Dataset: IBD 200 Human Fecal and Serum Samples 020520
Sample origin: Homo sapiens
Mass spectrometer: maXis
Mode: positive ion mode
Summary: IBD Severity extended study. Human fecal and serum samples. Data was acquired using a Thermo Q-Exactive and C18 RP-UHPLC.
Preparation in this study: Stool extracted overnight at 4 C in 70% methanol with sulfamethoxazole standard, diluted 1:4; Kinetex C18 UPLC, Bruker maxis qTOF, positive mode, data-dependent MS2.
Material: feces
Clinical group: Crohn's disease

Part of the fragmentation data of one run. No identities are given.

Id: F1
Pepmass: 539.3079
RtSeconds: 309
x: [73.0283, 89.0596, 102.0667, 124.0801, 133.0846, 144.0758, 162.1116, 166.0900, 177.1117, 188.1021]
i: [20, 89, 41, 40, 100, 41, 64, 21, 61, 25]

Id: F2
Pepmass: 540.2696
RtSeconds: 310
x: [89.0594, 102.0671, 124.0811, 133.0849, 134.0903, 155.0970, 162.1118, 166.0889, 168.1068, 177.1117]
i: [37, 45, 31, 73, 16, 16, 100, 19, 15, 41]

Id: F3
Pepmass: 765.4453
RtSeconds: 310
x: [89.0603, 102.0674, 117.0905, 124.0806, 133.0847, 146.0934, 177.1113, 188.1032, 199.1235, 221.1390]
i: [52, 21, 20, 33, 100, 22, 55, 20, 25, 32]

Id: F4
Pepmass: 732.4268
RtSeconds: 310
x: [89.0601, 102.0658, 124.0797, 133.0849, 146.0928, 155.0975, 168.1059, 177.1113, 188.1023, 221.1360]
i: [39, 28, 23, 100, 62, 24, 24, 49, 41, 33]

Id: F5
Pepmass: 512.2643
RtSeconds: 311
x: [76.0388, 89.0601, 133.0846, 142.9379, 159.1151, 162.1121, 321.2556, 339.2711, 395.2544, 457.1936]
i: [16, 30, 15, 21, 16, 100, 15, 13, 29, 11]

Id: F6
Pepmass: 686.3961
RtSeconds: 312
x: [89.0593, 102.0678, 124.0797, 133.0852, 144.0759, 146.0935, 166.0904, 177.1117, 210.1164, 232.1304]
i: [55, 26, 42, 100, 23, 35, 29, 45, 18, 21]

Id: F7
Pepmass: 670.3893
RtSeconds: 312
x: [80.0541, 89.0588, 102.0670, 124.0803, 133.0859, 144.0768, 146.0934, 166.0894, 177.1120, 221.1384]
i: [25, 59, 27, 41, 100, 27, 26, 27, 53, 29]

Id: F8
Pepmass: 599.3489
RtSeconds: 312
x: [80.0546, 89.0586, 102.0668, 124.0801, 133.0852, 144.0772, 146.0927, 166.0892, 177.1114, 221.1376]
i: [17, 58, 45, 44, 100, 25, 30, 36, 62, 23]

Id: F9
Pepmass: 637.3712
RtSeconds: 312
x: [89.0597, 102.0678, 124.0799, 133.0851, 144.0759, 146.0941, 166.0892, 177.1120, 210.1155, 221.1378]
i: [58, 31, 52, 100, 20, 26, 19, 67, 21, 19]

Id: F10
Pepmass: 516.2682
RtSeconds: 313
x: [73.0286, 80.0544, 102.0670, 133.0884, 142.9383, 162.1117, 163.1126, 177.1116, 313.1566, 395.2551]
i: [16, 6, 12, 16, 52, 100, 9, 6, 8, 17]

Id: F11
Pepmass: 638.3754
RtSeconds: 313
x: [89.0600, 102.0673, 124.0805, 133.0854, 144.0762, 146.0929, 166.0894, 177.1115, 188.1008, 221.1376]
i: [50, 32, 44, 100, 20, 27, 22, 65, 17, 19]

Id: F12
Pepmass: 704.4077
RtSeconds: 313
x: [89.0597, 102.0682, 124.0806, 133.0852, 144.0755, 146.0927, 155.0993, 166.0909, 177.1107, 221.1371]
i: [50, 42, 39, 100, 22, 33, 18, 30, 56, 34]

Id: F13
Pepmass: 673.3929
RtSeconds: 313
x: [89.0595, 102.0668, 124.0797, 133.0854, 146.0934, 155.0991, 166.0891, 177.1115, 199.1247, 210.1187]
i: [51, 30, 51, 100, 35, 24, 23, 77, 20, 22]

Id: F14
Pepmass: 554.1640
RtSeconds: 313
x: [73.0285, 80.0548, 87.0449, 89.0596, 102.0671, 124.0804, 133.0855, 144.0765, 146.0935, 177.1117]
i: [27, 28, 21, 100, 36, 28, 68, 24, 18, 37]

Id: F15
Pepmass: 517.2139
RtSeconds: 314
x: [80.0541, 89.0592, 102.0660, 133.0860, 142.9376, 162.1136, 177.1125, 233.0720, 313.1589, 395.2528]
i: [10, 25, 9, 19, 100, 42, 10, 10, 9, 15]

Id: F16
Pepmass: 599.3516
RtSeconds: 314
x: [89.0594, 102.0673, 124.0802, 133.0854, 144.0767, 146.0936, 155.0982, 166.0895, 177.1119, 188.1001]
i: [49, 43, 39, 100, 28, 23, 19, 28, 40, 16]

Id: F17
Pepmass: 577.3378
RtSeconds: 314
x: [80.0543, 89.0599, 102.0671, 124.0801, 133.0854, 144.0753, 146.0928, 166.0897, 177.1119, 188.1020]
i: [29, 59, 41, 57, 100, 22, 28, 22, 67, 24]

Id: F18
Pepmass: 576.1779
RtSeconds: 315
x: [89.0592, 102.0673, 124.0800, 133.0850, 144.0755, 146.0939, 166.0899, 177.1112, 210.1203, 221.1364]
i: [45, 24, 36, 100, 25, 17, 25, 37, 13, 16]

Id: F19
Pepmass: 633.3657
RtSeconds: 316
x: [87.0425, 89.0595, 102.0671, 124.0804, 133.0854, 144.0767, 146.0929, 166.0895, 177.1109, 221.1376]
i: [17, 63, 31, 42, 100, 25, 18, 26, 62, 20]

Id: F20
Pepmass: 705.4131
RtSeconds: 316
x: [89.0605, 124.0804, 133.0846, 146.0929, 155.0980, 166.0894, 177.1124, 188.1016, 210.1163, 644.0092]
i: [56, 39, 100, 41, 27, 41, 73, 41, 36, 39]

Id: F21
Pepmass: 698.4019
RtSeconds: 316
x: [89.0596, 102.0677, 124.0799, 133.0852, 144.0770, 146.0937, 155.1001, 166.0904, 177.1118, 221.1382]
i: [35, 32, 45, 100, 21, 25, 20, 25, 65, 34]

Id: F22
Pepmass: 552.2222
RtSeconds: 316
x: [80.0554, 89.0592, 102.0662, 124.0789, 133.0853, 144.0766, 155.0993, 166.0890, 177.1114, 188.1018]
i: [25, 73, 50, 39, 100, 20, 18, 27, 34, 21]

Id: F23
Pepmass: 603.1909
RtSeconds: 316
x: [73.0285, 89.0593, 102.0670, 124.0801, 133.0854, 144.0761, 146.0932, 166.0891, 177.1117, 188.1011]
i: [17, 50, 32, 41, 100, 22, 31, 29, 58, 22]

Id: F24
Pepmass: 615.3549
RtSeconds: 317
x: [89.0587, 102.0672, 124.0797, 133.0854, 144.0764, 146.0926, 166.0884, 168.1078, 177.1118, 188.1021]
i: [46, 38, 42, 100, 42, 30, 26, 14, 50, 21]

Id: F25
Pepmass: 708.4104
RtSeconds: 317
x: [89.0587, 102.0677, 124.0807, 133.0853, 146.0935, 155.0980, 166.0913, 168.1075, 177.1109, 221.1380]
i: [47, 23, 29, 100, 35, 19, 25, 15, 56, 29]

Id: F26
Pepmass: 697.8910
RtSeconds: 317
x: [87.0438, 89.0597, 102.0677, 124.0801, 133.0860, 144.0767, 146.0945, 155.0978, 177.1102, 188.1010]
i: [20, 55, 25, 43, 100, 29, 30, 19, 80, 32]

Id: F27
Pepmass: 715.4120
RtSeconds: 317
x: [89.0599, 124.0803, 133.0848, 144.0761, 166.0888, 177.1105, 188.1022, 199.1270, 210.1154, 221.1365]
i: [35, 31, 88, 25, 25, 100, 46, 28, 28, 33]

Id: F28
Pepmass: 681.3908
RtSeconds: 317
x: [89.0602, 102.0668, 124.0799, 133.0860, 146.0927, 166.0893, 177.1097, 188.1029, 210.1184, 221.1376]
i: [42, 38, 48, 100, 29, 26, 37, 26, 22, 34]

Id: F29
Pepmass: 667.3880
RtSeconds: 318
x: [89.0599, 102.0673, 124.0807, 133.0848, 144.0764, 146.0934, 155.0981, 166.0880, 177.1114, 221.1385]
i: [55, 25, 18, 100, 25, 24, 15, 26, 83, 23]

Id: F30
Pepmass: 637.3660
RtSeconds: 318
x: [89.0593, 124.0808, 133.0855, 144.0771, 146.0927, 155.0994, 166.0891, 177.1112, 188.1030, 221.1376]
i: [58, 43, 100, 30, 42, 21, 27, 50, 34, 27]

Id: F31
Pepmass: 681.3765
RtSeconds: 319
x: [89.0594, 102.0682, 124.0815, 133.0859, 144.0766, 146.0927, 166.0884, 177.1118, 210.1161, 221.1353]
i: [54, 20, 25, 100, 28, 17, 41, 65, 22, 17]

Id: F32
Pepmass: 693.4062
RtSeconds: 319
x: [89.0599, 102.0670, 124.0810, 133.0849, 144.0773, 146.0941, 155.0999, 166.0891, 177.1129, 221.1390]
i: [58, 40, 35, 100, 32, 37, 33, 31, 57, 29]

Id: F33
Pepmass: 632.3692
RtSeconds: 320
x: [80.0541, 89.0594, 102.0682, 124.0797, 133.0850, 144.0758, 166.0891, 177.1113, 188.1033, 221.1380]
i: [26, 62, 33, 30, 100, 47, 33, 59, 25, 20]

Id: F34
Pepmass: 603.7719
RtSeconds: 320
x: [80.0543, 89.0591, 102.0671, 124.0793, 133.0853, 144.0763, 146.0931, 166.0890, 177.1116, 221.1367]
i: [29, 65, 35, 50, 100, 29, 30, 38, 61, 22]

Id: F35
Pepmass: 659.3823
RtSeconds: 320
x: [89.0590, 102.0672, 124.0797, 133.0860, 144.0764, 146.0945, 166.0883, 177.1123, 188.1025, 221.1380]
i: [100, 50, 54, 91, 32, 32, 54, 80, 23, 28]

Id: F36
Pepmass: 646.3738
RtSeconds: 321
x: [89.0597, 102.0668, 124.0800, 133.0855, 144.0762, 146.0921, 166.0876, 177.1117, 210.1162, 644.0140]
i: [76, 50, 45, 100, 22, 21, 25, 56, 21, 22]

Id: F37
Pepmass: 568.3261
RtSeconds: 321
x: [89.0596, 102.0667, 124.0810, 133.0855, 144.0764, 146.0939, 155.0980, 166.0885, 177.1116, 232.1280]
i: [79, 56, 38, 100, 34, 33, 25, 46, 58, 26]

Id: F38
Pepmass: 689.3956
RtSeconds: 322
x: [73.0279, 89.0600, 117.0904, 124.0797, 133.0858, 144.0771, 146.0945, 166.0899, 177.1116, 188.1021]
i: [22, 67, 16, 54, 100, 19, 20, 29, 54, 23]

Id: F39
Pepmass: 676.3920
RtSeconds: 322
x: [89.0593, 102.0667, 124.0820, 133.0853, 144.0755, 146.0926, 155.0978, 166.0884, 177.1115, 210.1149]
i: [60, 23, 20, 100, 31, 51, 28, 29, 83, 19]

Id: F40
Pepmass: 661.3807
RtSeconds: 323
x: [89.0597, 102.0674, 124.0809, 131.0695, 133.0848, 144.0764, 146.0931, 166.0905, 175.0960, 177.1128]
i: [84, 37, 46, 20, 100, 31, 28, 30, 20, 67]

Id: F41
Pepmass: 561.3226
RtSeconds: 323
x: [73.0291, 89.0594, 102.0671, 124.0807, 133.0848, 144.0767, 146.0950, 166.0897, 177.1114, 221.1392]
i: [22, 79, 54, 48, 100, 37, 24, 30, 74, 23]

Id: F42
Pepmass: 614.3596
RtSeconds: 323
x: [73.0278, 80.0548, 89.0599, 102.0672, 124.0799, 133.0854, 144.0764, 146.0921, 166.0894, 177.1122]
i: [37, 17, 98, 39, 58, 100, 38, 17, 25, 45]

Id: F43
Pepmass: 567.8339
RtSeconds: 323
x: [80.0542, 89.0593, 102.0671, 124.0804, 133.0852, 144.0773, 166.0908, 177.1125, 188.1010, 232.1261]
i: [28, 61, 86, 44, 100, 50, 25, 69, 28, 21]

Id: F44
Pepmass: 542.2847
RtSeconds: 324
x: [73.0289, 89.0596, 103.0392, 133.0855, 162.1116, 163.1155, 221.1382, 339.1743, 483.2152, 484.2158]
i: [5, 12, 4, 17, 100, 6, 6, 8, 11, 5]

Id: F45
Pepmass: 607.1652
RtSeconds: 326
x: [89.0595, 102.0674, 124.0816, 133.0853, 144.0767, 146.0932, 155.0988, 166.0883, 177.1117, 210.1160]
i: [32, 35, 22, 100, 13, 17, 20, 26, 31, 12]

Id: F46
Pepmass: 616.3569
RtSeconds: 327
x: [89.0596, 102.0678, 124.0801, 133.0859, 144.0772, 146.0948, 166.0900, 177.1127, 210.1174, 221.1371]
i: [40, 21, 57, 100, 25, 18, 35, 47, 19, 19]

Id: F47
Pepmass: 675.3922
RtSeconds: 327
x: [89.0600, 102.0677, 124.0804, 133.0850, 146.0923, 166.0888, 177.1124, 188.1036, 221.1367, 232.1257]
i: [51, 26, 25, 100, 28, 36, 60, 36, 20, 16]

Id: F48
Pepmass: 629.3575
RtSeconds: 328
x: [89.0597, 124.0798, 133.0856, 146.0947, 155.0977, 166.0898, 177.1113, 188.1027, 221.1367, 573.1784]
i: [63, 70, 100, 29, 41, 42, 70, 50, 29, 24]

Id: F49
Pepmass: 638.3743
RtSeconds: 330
x: [89.0605, 102.0674, 124.0794, 133.0855, 144.0777, 146.0936, 177.1120, 188.1045, 210.1156, 221.1367]
i: [47, 40, 47, 100, 33, 29, 67, 25, 28, 28]

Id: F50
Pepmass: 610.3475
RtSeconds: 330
x: [89.0594, 102.0669, 124.0808, 133.0852, 144.0767, 146.0956, 166.0892, 177.1124, 221.1384, 232.1288]
i: [45, 26, 31, 100, 31, 18, 14, 50, 14, 15]

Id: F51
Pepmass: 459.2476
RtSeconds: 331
x: [85.0271, 145.1026, 162.1120, 298.1501, 400.1768]
i: [12, 5, 100, 7, 18]

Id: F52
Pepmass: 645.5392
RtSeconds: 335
x: [89.0599, 102.0678, 124.0799, 133.0860, 144.0750, 177.1114, 188.1037, 210.1173, 221.1368, 644.0047]
i: [53, 41, 31, 100, 31, 48, 26, 20, 29, 35]

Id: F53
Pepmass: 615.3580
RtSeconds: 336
x: [89.0607, 102.0664, 124.0802, 133.0855, 144.0757, 146.0921, 166.0888, 177.1111, 210.1135, 221.1379]
i: [58, 43, 33, 100, 22, 39, 32, 49, 24, 20]

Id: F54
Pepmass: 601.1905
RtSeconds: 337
x: [80.0543, 89.0590, 102.0681, 124.0801, 133.0851, 144.0756, 146.0936, 166.0889, 177.1100, 188.1021]
i: [20, 57, 18, 38, 100, 27, 14, 44, 38, 34]

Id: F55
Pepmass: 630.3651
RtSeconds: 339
x: [89.0592, 102.0664, 133.0851, 143.0675, 144.0757, 146.0933, 166.0894, 177.1113, 188.1021, 221.1351]
i: [50, 38, 100, 21, 19, 27, 30, 56, 25, 19]

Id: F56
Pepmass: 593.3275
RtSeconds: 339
x: [89.0598, 102.0675, 124.0795, 133.0860, 144.0767, 155.0999, 166.0906, 177.1129, 180.1016, 303.1693]
i: [80, 40, 34, 100, 21, 17, 19, 60, 26, 75]

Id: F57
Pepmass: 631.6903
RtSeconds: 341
x: [89.0590, 102.0667, 124.0819, 133.0848, 146.0947, 166.0916, 177.1149, 188.1030, 221.1376, 232.1309]
i: [50, 24, 19, 100, 27, 25, 25, 28, 21, 18]

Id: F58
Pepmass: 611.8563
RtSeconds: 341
x: [87.0443, 89.0599, 102.0665, 124.0808, 133.0853, 144.0758, 166.0895, 177.1108, 609.3441, 610.3391]
i: [15, 37, 23, 41, 100, 17, 26, 32, 29, 17]

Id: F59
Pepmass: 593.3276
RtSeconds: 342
x: [89.0596, 124.0754, 180.1014, 181.1045, 303.1695, 304.1732, 343.1651, 344.1737, 468.2484, 469.2534]
i: [2, 8, 100, 13, 60, 10, 14, 8, 12, 3]

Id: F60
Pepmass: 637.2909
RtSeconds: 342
x: [89.0592, 133.0858, 224.0644, 313.1514, 335.1331, 336.1356, 347.1307, 387.1304, 388.1338, 637.2969]
i: [26, 45, 28, 26, 100, 23, 36, 19, 12, 42]

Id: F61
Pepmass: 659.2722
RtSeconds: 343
x: [89.0590, 124.0798, 131.0709, 133.0852, 144.0759, 146.0935, 177.1115, 188.1049, 221.1401, 659.2783]
i: [28, 16, 10, 58, 14, 13, 35, 11, 16, 100]

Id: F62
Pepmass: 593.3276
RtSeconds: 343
x: [124.0756, 180.1016, 181.1049, 303.1700, 304.1729, 343.1651, 344.1718, 345.1776, 468.2498, 469.2518]
i: [7, 100, 12, 60, 12, 10, 9, 2, 10, 3]

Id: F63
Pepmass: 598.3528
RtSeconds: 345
x: [89.0597, 124.0792, 133.0859, 146.0920, 166.0882, 177.1132, 180.1023, 303.1695, 304.1729, 305.1735]
i: [27, 30, 64, 28, 34, 37, 29, 56, 100, 54]

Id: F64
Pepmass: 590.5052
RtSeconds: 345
x: [89.0591, 133.0856, 166.0884, 177.1122, 180.1018, 303.1699, 304.1732, 343.1662, 468.2486, 469.2524]
i: [3, 3, 2, 2, 24, 100, 13, 2, 14, 4]

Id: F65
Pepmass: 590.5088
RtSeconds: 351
x: [89.0581, 102.0670, 133.0852, 144.0760, 166.0890, 177.1124, 180.1004, 303.1692, 304.1747, 468.2499]
i: [20, 10, 40, 18, 18, 27, 21, 100, 10, 13]

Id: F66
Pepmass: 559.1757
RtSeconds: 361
x: [89.0597, 102.0679, 123.0395, 124.0805, 142.9374, 146.0697, 162.1097, 164.9197, 188.1015, 517.1927]
i: [12, 9, 6, 13, 20, 4, 4, 100, 5, 5]

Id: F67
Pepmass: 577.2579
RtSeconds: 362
x: [89.0599, 133.0851, 397.2427, 398.2407, 415.2518, 433.2546, 495.2095, 496.2072, 513.2178, 514.2130]
i: [29, 15, 56, 19, 44, 14, 100, 25, 53, 14]

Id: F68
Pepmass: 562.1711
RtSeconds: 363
x: [89.0598, 123.0406, 142.9394, 164.9194, 166.0903, 166.9155, 177.1105, 179.1294]
i: [13, 7, 12, 100, 7, 6, 10, 4]

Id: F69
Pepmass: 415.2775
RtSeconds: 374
x: [81.0732, 119.0850, 121.0566, 145.0982, 147.1164, 177.1630, 201.1648, 235.1749, 357.2768, 415.2812]
i: [5, 14, 5, 4, 6, 5, 5, 4, 5, 100]

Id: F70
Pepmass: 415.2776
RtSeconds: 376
x: [95.0856, 119.0855, 135.1154, 147.1154, 149.1304, 357.2803, 395.2224, 396.2315, 413.2325, 415.2812]
i: [10, 15, 12, 8, 8, 16, 11, 8, 18, 100]

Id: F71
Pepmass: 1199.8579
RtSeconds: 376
x: [415.2819, 416.2853, 417.2893, 433.2938, 434.2954, 807.5747, 808.5770, 809.5817, 810.5817]
i: [100, 21, 3, 7, 2, 96, 49, 15, 3]

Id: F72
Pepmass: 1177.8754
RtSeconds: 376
x: [357.2781, 358.2821, 375.2889, 376.2929, 393.2999, 767.5831, 768.5901, 785.5930, 786.5962, 787.5981]
i: [100, 22, 53, 14, 7, 12, 5, 90, 47, 12]

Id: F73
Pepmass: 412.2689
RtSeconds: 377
x: [107.0854, 149.1294, 189.1631, 243.2168, 247.1692, 275.2019, 339.2743, 357.2773, 358.2835, 395.2330]
i: [6, 4, 9, 4, 10, 5, 5, 100, 18, 4]

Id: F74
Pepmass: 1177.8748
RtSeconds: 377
x: [357.2782, 358.2823, 375.2898, 376.2999, 393.3001, 767.5857, 768.5767, 785.5909, 786.5952, 787.5900]
i: [81, 21, 40, 13, 7, 7, 9, 100, 52, 21]

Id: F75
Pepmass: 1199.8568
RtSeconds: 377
x: [415.2808, 416.2867, 433.2961, 807.5789, 808.5766, 809.5784, 810.5712]
i: [73, 18, 4, 100, 35, 10, 3]

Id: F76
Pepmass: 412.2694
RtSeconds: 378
x: [147.1147, 163.1490, 211.1478, 221.1543, 229.1943, 235.1679, 339.2680, 357.2778, 358.2831, 397.3110]
i: [10, 6, 7, 6, 8, 9, 15, 100, 21, 15]

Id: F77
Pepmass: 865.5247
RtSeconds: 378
x: [353.1885, 437.2773, 473.2448, 473.3199, 474.2587, 474.3291, 475.2403, 476.2501, 826.5427]
i: [5, 8, 100, 8, 11, 10, 31, 7, 5]

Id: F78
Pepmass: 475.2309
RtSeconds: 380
x: [80.9480, 123.0409, 137.0576, 179.0662, 314.8555, 431.2475, 437.2697, 438.2720, 447.2334, 473.3248]
i: [13, 7, 4, 5, 6, 10, 17, 4, 4, 100]

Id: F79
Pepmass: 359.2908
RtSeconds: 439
x: [67.0545, 81.0705, 93.0700, 95.0856, 105.0703, 107.0851, 109.1014, 121.1013, 135.1162, 149.1329]
i: [30, 54, 59, 100, 25, 67, 62, 53, 87, 36]

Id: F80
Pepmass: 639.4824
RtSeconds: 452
x: [251.0895, 321.2091, 339.2202, 340.2241, 345.2362, 357.2307, 358.2355, 359.2426, 375.2387, 639.4882]
i: [5, 24, 100, 14, 9, 94, 13, 7, 22, 27]

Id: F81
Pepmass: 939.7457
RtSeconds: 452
x: [286.1411, 323.2502, 345.2371, 481.2126, 639.4878, 640.4924, 641.4968, 667.4771, 668.4884, 937.5038]
i: [3, 5, 40, 3, 100, 40, 9, 3, 4, 3]

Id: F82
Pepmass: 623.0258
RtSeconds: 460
x: [393.9729, 413.9798, 415.9746, 455.9884, 475.9907, 477.9887, 540.0058, 541.0074, 558.0166, 623.0307]
i: [19, 14, 12, 12, 22, 34, 93, 14, 39, 100]

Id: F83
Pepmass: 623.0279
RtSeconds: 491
x: [393.9703, 413.9805, 415.9736, 455.9900, 475.9930, 477.9873, 540.0071, 541.0214, 558.0173, 623.0327]
i: [19, 8, 9, 20, 18, 34, 86, 8, 26, 100]

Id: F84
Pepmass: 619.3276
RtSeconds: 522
x: [351.9601, 393.9618, 413.9765, 415.9671, 455.9874, 475.9926, 477.9859, 540.0057, 541.0135, 558.0215]
i: [15, 14, 13, 9, 15, 9, 46, 100, 12, 25]

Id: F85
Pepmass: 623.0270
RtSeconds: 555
x: [351.9597, 393.9708, 415.9738, 455.9849, 475.9914, 477.9904, 540.0059, 541.0110, 558.0151, 623.0317]
i: [7, 17, 7, 18, 12, 28, 73, 7, 19, 100]

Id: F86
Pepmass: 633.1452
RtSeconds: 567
x: [123.0414, 158.9646, 179.0683, 197.0770, 226.9522, 294.8683, 349.2756, 630.5084, 631.4422, 633.1510]
i: [9, 7, 6, 6, 7, 5, 5, 5, 5, 100]

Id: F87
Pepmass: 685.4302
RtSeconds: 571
x: [121.0614, 123.0408, 177.0902, 191.0285, 216.9235, 223.0957, 226.9539, 236.1415, 352.8025, 685.4380]
i: [7, 10, 6, 6, 7, 7, 10, 5, 10, 100]

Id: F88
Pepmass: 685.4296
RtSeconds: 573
x: [123.0438, 137.0568, 181.0452, 191.0680, 226.9516, 293.1400, 295.1158, 305.1342, 365.1572, 369.1808]
i: [96, 66, 58, 69, 100, 84, 64, 62, 66, 62]

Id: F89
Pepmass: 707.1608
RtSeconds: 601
x: [123.0409, 164.0809, 197.0780, 200.9521, 226.9506, 237.1077, 311.1436, 336.9209, 705.5007, 707.1648]
i: [9, 7, 9, 15, 21, 7, 8, 11, 7, 100]

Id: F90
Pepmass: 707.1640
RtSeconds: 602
x: [128.9512, 137.0540, 200.9543, 209.0770, 216.9245, 226.9542, 253.1023, 311.1456, 336.9252, 707.1706]
i: [6, 6, 11, 6, 9, 6, 6, 7, 10, 100]

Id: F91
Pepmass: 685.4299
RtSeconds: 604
x: [123.0414, 158.9642, 195.0965, 197.0773, 216.9230, 226.9510, 253.1033, 367.1735, 429.3420, 685.4350]
i: [8, 11, 9, 9, 30, 10, 8, 8, 9, 100]

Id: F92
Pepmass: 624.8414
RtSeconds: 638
x: [200.9552, 216.9211, 226.9517, 237.1086, 475.9930, 477.9899, 540.0023, 558.0215, 622.0284, 623.0335]
i: [4, 4, 14, 3, 4, 7, 12, 7, 100, 18]

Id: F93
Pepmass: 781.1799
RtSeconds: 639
x: [123.0399, 137.0573, 158.9632, 179.0668, 216.9176, 218.9203, 226.9529, 269.1385, 279.1227, 781.1910]
i: [13, 10, 13, 7, 12, 7, 25, 8, 9, 100]

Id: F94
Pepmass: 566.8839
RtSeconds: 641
x: [158.9626, 181.0857, 193.0828, 226.9509, 267.1199, 293.1347, 294.9400, 362.9222, 430.9171, 565.2952]
i: [21, 12, 12, 100, 8, 9, 9, 9, 8, 20]

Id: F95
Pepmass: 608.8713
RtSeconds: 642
x: [195.0963, 200.9521, 226.9507, 269.1400, 295.1523, 311.1483, 336.9272, 404.9190, 472.8953, 607.3126]
i: [12, 100, 16, 10, 9, 15, 51, 12, 10, 12]

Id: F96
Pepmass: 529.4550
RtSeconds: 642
x: [64.9790, 90.9779, 123.0404, 137.0571, 158.9636, 197.0818, 200.9540, 221.1112, 226.9508, 529.4611]
i: [8, 8, 22, 22, 30, 11, 18, 8, 15, 100]

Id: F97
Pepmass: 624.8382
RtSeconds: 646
x: [90.9762, 137.0577, 158.9654, 216.9226, 226.9509, 415.9703, 477.9857, 540.0041, 622.0283, 623.0328]
i: [5, 3, 4, 5, 12, 3, 8, 11, 100, 17]

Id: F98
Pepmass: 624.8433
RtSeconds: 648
x: [158.9639, 181.0836, 200.9488, 216.9236, 226.9508, 253.1031, 477.9916, 540.0076, 622.0287, 623.0358]
i: [3, 3, 3, 3, 11, 4, 5, 7, 100, 12]

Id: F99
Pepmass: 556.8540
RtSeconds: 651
x: [121.0626, 123.0404, 137.0578, 158.9648, 181.0793, 216.9211, 226.9525, 251.1258, 293.1389, 353.1588]
i: [26, 38, 31, 45, 34, 100, 87, 31, 30, 34]

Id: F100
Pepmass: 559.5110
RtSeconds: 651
x: [80.9475, 90.9775, 123.0412, 158.9644, 200.9512, 216.9217, 226.9521, 295.1525, 557.4899, 559.5171]
i: [6, 27, 9, 15, 6, 24, 37, 8, 9, 100]

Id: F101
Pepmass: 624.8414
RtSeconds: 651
x: [90.9772, 123.0425, 200.9504, 216.9220, 226.9498, 477.9830, 540.0027, 558.0094, 622.0300, 623.0285]
i: [3, 4, 3, 7, 8, 3, 10, 3, 100, 19]

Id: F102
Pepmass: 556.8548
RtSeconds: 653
x: [80.9481, 123.0411, 158.9621, 200.9519, 211.0929, 216.9213, 226.9518, 237.1073, 251.1236, 293.1385]
i: [41, 49, 72, 29, 35, 87, 100, 30, 25, 30]

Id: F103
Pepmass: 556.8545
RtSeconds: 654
x: [90.9774, 123.0378, 158.9630, 216.9226, 226.9516, 283.1178, 293.1335, 307.1529, 351.1800, 554.2656]
i: [23, 49, 60, 55, 100, 24, 24, 17, 25, 30]

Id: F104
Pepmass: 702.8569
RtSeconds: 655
x: [90.9772, 123.0401, 158.9635, 195.0983, 200.9542, 218.9243, 226.9521, 267.1244, 362.9247, 430.9112]
i: [9, 9, 23, 9, 9, 12, 100, 12, 30, 10]

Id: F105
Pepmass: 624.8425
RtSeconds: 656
x: [181.0841, 216.9230, 218.9234, 226.9532, 475.9977, 477.9884, 540.0090, 558.0152, 622.0309, 623.0292]
i: [3, 6, 4, 16, 3, 6, 9, 5, 100, 23]

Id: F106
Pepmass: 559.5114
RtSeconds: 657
x: [90.9767, 158.9652, 179.0760, 193.0813, 216.9219, 226.9513, 295.1564, 503.2665, 557.4916, 559.5145]
i: [23, 26, 7, 7, 24, 43, 9, 7, 8, 100]

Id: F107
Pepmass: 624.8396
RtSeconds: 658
x: [90.9753, 158.9647, 216.9237, 226.9503, 393.9738, 477.9937, 540.0038, 558.0117, 622.0272, 623.0330]
i: [4, 9, 10, 10, 4, 4, 13, 4, 100, 13]

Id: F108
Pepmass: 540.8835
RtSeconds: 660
x: [64.9777, 123.0409, 195.1007, 200.9520, 226.9530, 239.0908, 253.1082, 336.9268, 539.2465, 539.2814]
i: [14, 20, 12, 100, 10, 14, 14, 27, 13, 35]

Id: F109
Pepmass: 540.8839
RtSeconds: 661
x: [123.0414, 181.0826, 195.0972, 200.9519, 209.0752, 226.9531, 237.1079, 299.3042, 336.9272, 539.2694]
i: [19, 15, 15, 100, 14, 16, 16, 16, 29, 22]

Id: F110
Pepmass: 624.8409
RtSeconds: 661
x: [90.9780, 158.9631, 200.9506, 216.9204, 226.9505, 477.9919, 540.0047, 558.0165, 622.0284, 623.0335]
i: [8, 9, 8, 10, 13, 4, 15, 5, 100, 9]

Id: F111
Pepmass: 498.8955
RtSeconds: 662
x: [90.9772, 123.0406, 158.9638, 181.0815, 197.0762, 226.9509, 253.0996, 309.1647, 367.1678, 497.2304]
i: [14, 7, 52, 7, 6, 100, 6, 6, 8, 17]

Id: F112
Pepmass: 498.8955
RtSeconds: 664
x: [90.9768, 123.0411, 158.9635, 216.9212, 226.9508, 237.1116, 253.1020, 309.1625, 369.1885, 497.2374]
i: [25, 14, 47, 5, 100, 13, 8, 5, 6, 15]

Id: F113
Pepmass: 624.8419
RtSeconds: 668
x: [137.0552, 158.9627, 216.9230, 226.9520, 323.1478, 477.9912, 540.0044, 558.0107, 622.0284, 623.0328]
i: [4, 5, 9, 14, 4, 4, 12, 4, 100, 14]

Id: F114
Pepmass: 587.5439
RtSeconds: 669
x: [90.9755, 123.0414, 137.0582, 158.9625, 181.0867, 200.9531, 209.0802, 216.9224, 226.9488, 587.5485]
i: [10, 13, 10, 16, 10, 17, 9, 10, 9, 100]

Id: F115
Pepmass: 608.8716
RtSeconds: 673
x: [90.9760, 123.0418, 181.0837, 200.9518, 209.0774, 226.9482, 235.1304, 293.1373, 336.9314, 404.9144]
i: [11, 9, 9, 100, 14, 14, 8, 10, 9, 9]

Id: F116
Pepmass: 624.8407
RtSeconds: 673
x: [80.9476, 90.9767, 216.9210, 226.9511, 237.1094, 393.9695, 477.9890, 540.0077, 622.0305, 623.0310]
i: [4, 4, 6, 20, 6, 7, 5, 16, 100, 16]

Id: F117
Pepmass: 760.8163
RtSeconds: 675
x: [123.0389, 200.9533, 216.9225, 226.9521, 352.8975, 354.8916, 362.9277, 420.8855, 422.8835, 757.6692]
i: [12, 11, 35, 100, 25, 16, 11, 10, 14, 10]

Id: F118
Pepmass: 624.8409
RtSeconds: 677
x: [90.9776, 123.0445, 158.9629, 216.9236, 221.1139, 226.9530, 477.9926, 540.0065, 622.0292, 623.0350]
i: [4, 4, 7, 6, 3, 15, 5, 8, 100, 13]
